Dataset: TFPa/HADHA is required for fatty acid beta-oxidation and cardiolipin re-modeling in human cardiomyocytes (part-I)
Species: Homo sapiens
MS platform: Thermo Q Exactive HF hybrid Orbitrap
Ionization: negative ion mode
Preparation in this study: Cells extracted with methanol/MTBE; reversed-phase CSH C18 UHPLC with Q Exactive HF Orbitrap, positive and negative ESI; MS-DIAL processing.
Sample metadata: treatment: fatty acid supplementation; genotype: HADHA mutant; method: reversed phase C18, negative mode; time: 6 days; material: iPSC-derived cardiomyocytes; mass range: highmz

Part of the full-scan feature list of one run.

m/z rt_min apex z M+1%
1789.430 9.53 2.8e4 - -
1510.068 9.53 2.2e4 1 37
1763.411 9.53 1.8e4 - -
1755.416 9.53 4.0e4 1 162
1785.434 9.55 1.4e5 - -
1757.415 9.55 9.7e4 1 107
1765.444 9.55 3.4e4 1 172
1782.434 9.55 7.3e4 1 159
1761.412 9.55 4.9e4 - -
1788.432 9.55 4.8e4 - -
1771.441 9.55 2.5e4 - -
1790.430 9.55 1.7e4 1 43
1509.066 9.55 4.2e4 - -
1300.918 9.56 4.3e4 1 78
1631.421 9.72 2.3e4 1 133
1432.031 9.72 1.1e5 - -
1454.012 9.72 5.2e4 - -
1434.037 9.72 4.8e4 - -
1406.014 9.72 3.2e4 1 77
1433.034 9.74 1.0e5 - -
1455.016 9.74 4.3e4 - -
1485.065 9.76 2.8e4 1 45
1458.046 9.76 8.5e4 1 88
1481.034 9.76 3.3e4 - -
1858.452 9.79 9.5e4 1 102
1832.432 9.79 6.7e4 1 92
1842.462 9.79 5.8e4 - -
1856.452 9.79 4.3e4 - -
1484.060 9.79 3.2e4 - -
1836.429 9.79 2.4e4 - -
1829.433 9.79 2.6e4 1 160
1857.453 9.79 7.4e4 - -
1835.430 9.79 3.6e4 - -
1844.460 9.79 3.4e4 1 71
1839.461 9.79 2.8e4 1 167
1831.433 9.80 6.6e4 - -
1834.431 9.80 4.9e4 - -
1843.461 9.80 4.7e4 - -
1705.441 9.98 2.0e4 1 156
1936.467 10.02 2.3e4 - -
1905.451 10.03 4.4e4 1 105
1908.449 10.03 3.8e4 - -
1910.447 10.03 2.0e4 - -
1932.470 10.03 5.5e4 1 109
1935.468 10.03 3.7e4 - -
1913.478 10.03 2.1e4 - -
1934.469 10.04 5.3e4 - -
1907.450 10.04 4.9e4 - -
1914.480 10.04 3.8e4 1 121
1909.448 10.04 2.7e4 - -
1930.470 10.04 2.6e4 1 163
1408.028 10.04 1.8e4 - -
1460.062 10.07 1.7e4 - -
1779.458 10.23 1.8e4 - -
1990.497 10.24 4.2e4 1 94
1780.459 10.24 3.2e4 1 132
1794.475 10.24 3.1e4 1 130
1793.474 10.24 1.7e4 - -
1989.497 10.25 4.0e4 - -
1992.496 10.25 2.9e4 1 57
1857.475 10.46 2.1e4 1 73
1677.228 10.66 2.3e4 - -
1675.221 10.67 3.1e4 1 115
1946.507 10.68 2.3e4 - -
1216.052 10.74 6.7e4 1 89
1242.067 10.85 2.0e4 1 88
1268.082 10.86 1.8e4 - -
1269.086 10.88 1.8e4 - -
1554.227 10.91 2.2e4 1 113
1218.067 11.09 5.9e4 1 85
1244.082 11.09 2.2e4 - -
1743.284 11.10 1.9e4 1 106
1245.086 11.10 1.7e4 1 56
1222.914 11.43 7.7e4 - -
1370.137 11.43 6.2e4 1 119
1224.916 11.43 5.2e4 1 47
1247.933 11.43 4.1e4 - -
1207.892 11.43 1.9e4 - -
1337.000 11.43 1.9e4 - -
1249.937 11.43 3.1e4 - -
1373.141 11.43 2.6e4 1 43
1295.955 11.43 2.3e4 - -
1223.916 11.45 7.5e4 - -
1248.936 11.45 4.4e4 - -
1329.093 11.45 4.4e4 - -
1205.890 11.45 2.8e4 - -
1337.999 11.45 2.0e4 1 76
1250.938 11.45 1.9e4 - -
1294.952 11.45 2.3e4 - -
1298.130 11.54 1.8e4 1 111
1344.194 11.60 1.7e4 1 96
1388.224 11.76 1.9e4 1 100
1472.198 11.81 1.8e4 1 112
1410.245 11.88 1.9e4 1 108
1412.260 11.90 2.8e4 1 80
1311.031 11.90 1.8e4 1 42
1300.004 11.91 2.6e4 1 93
1496.203 11.96 3.8e4 1 141
1470.181 11.97 6.1e4 1 117
1456.287 11.97 3.7e4 1 92
